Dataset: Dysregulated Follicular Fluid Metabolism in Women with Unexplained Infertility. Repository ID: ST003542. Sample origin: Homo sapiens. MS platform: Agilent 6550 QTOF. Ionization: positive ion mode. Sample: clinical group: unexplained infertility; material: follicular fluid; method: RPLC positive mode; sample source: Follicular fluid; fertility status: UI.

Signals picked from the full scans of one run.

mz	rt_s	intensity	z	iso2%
218.1739	148	8.2e3	1	-
149.0692	148	3.4e3	-	-
175.0401	148	2.8e3	-	-
174.1120	148	2.2e3	-	-
193.0855	148	2.1e3	-	-
176.1268	148	1.7e3	-	-
391.2820	148	9.6e2	-	-
232.1527	148	8.8e2	-	-
222.0748	148	6.9e2	-	-
195.0626	148	6.1e2	-	-
183.0634	148	5.5e2	-	-
103.0747	148	5.5e2	-	-
306.1901	148	3.8e2	-	-
100.0754	151	8.9e3	1	-
231.1117	151	7.6e3	1	-
279.1324	151	4.4e3	1	-
211.0957	151	2.6e3	-	-
248.1476	151	2.6e3	-	-
186.0569	151	2.1e3	-	-
165.0911	151	2.0e3	-	-
164.0728	151	1.5e3	-	-
240.0796	151	8.8e2	-	-
230.1729	151	8.1e2	-	-
114.0368	151	7.8e2	-	-
286.1641	151	7.3e2	-	-
238.1449	151	4.1e2	-	-
212.1628	151	4.1e2	-	-
109.1007	153	1.0e4	1	-
174.1478	153	3.6e3	1	-
109.0647	153	3.5e3	-	-
144.0650	153	2.4e3	-	-
109.0746	153	2.2e3	-	-
333.1095	153	1.9e3	-	-
185.0751	153	1.6e3	-	-
179.1060	153	1.2e3	-	-
301.1167	153	9.6e2	-	-
276.1788	153	8.6e2	-	-
251.1251	153	7.4e2	-	-
100.0400	153	6.8e2	-	-
173.0932	153	6.2e2	-	-
